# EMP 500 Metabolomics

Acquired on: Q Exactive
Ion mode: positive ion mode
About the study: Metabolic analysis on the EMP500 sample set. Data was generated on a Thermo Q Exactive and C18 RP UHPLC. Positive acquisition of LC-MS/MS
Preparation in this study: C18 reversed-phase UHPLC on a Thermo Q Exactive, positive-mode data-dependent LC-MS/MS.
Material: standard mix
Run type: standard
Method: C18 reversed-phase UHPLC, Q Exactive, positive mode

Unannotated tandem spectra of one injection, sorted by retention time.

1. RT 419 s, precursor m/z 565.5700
52.9043 4
89.0601 7
90.9768 7
181.8544 5
244.8087 5
281.2944 10
282.2777 81
299.3059 25
309.3260 30
310.3095 100
327.3376 21
352.7190 5
446.2261 5
447.8828 5
469.0190 5
565.5651 8

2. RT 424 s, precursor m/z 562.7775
90.9767 100
105.0990 3
111.9326 3
158.9642 51
179.9906 3
186.8446 3
226.9521 18
335.7153 3
363.4181 4

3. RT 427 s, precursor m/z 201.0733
90.9766 21
101.0603 4
160.0871 3
201.0736 100

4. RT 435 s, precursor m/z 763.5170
59.0609 38
60.0449 10
101.0710 100

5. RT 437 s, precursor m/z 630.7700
90.9768 100
158.9645 58
177.9192 4
226.9515 39
252.9093 4
274.7470 5
326.0662 4
368.0747 4
523.9771 4
529.9335 4

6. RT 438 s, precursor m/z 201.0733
90.9767 22
101.0599 3
107.0188 2
161.0947 3
184.9681 2
201.0734 100

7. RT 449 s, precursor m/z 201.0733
56.0171 2
90.9768 30
101.0600 2
160.1405 2
161.0696 3
175.1738 2
201.0735 100

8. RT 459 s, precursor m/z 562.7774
64.9779 3
90.9767 100
94.0202 2
150.0571 2
158.9642 61
168.0535 3
226.9527 22
382.9863 3

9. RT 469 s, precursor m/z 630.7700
64.9776 3
67.9847 3
90.9767 100
102.9475 3
105.0459 3
158.9644 71
164.8398 3
164.9678 3
226.9517 55
303.2728 4
403.3134 3

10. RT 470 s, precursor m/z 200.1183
69.1030 46
160.0876 64
161.0831 71
161.1082 82
162.1038 62
186.1021 100

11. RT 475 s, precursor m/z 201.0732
62.9614 2
90.9768 33
101.0595 2
176.9620 2
201.0735 100

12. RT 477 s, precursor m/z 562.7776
90.9767 100
158.9643 51
162.9976 3
226.9517 20
232.7355 2
234.1953 3
323.8425 3
396.9702 3

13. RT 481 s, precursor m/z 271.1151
74.0287 2
90.9766 4
135.0032 18
162.9975 8
184.8889 7
225.1097 4
230.1403 12
231.1235 4
271.1150 100

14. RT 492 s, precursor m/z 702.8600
90.9767 36
158.9642 44
226.9518 100
294.9379 6
362.9267 15
430.9109 4

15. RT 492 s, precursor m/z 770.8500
64.9780 4
90.9767 30
157.8432 3
158.9643 38
213.7702 3
226.9518 100
294.9394 5
362.9272 26
430.9159 5

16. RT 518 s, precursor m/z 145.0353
56.9653 2
62.9295 5
69.0338 2
71.0495 3
84.9599 100
85.0284 3
85.9632 2
97.0077 4
99.0441 13
102.9704 22
103.9557 3
116.9722 3
118.9675 4
120.9809 10
121.9663 33
122.0194 46
127.0391 4

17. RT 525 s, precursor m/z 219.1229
84.9597 18
87.0441 100
103.0253 4
113.9631 4
128.9507 8
131.8608 3
146.9614 7
159.9682 4
172.9525 18
176.9723 5
190.9526 3

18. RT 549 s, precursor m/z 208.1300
84.9598 100
87.0440 3
102.9702 20
120.9810 6
125.9863 15
143.9969 47
149.0597 25
149.9394 2
162.0077 3
174.9854 3
184.9543 3
184.9694 15
203.9372 11
208.1331 16

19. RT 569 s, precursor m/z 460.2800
73.0288 48
89.0599 100
133.0860 66
177.1132 8
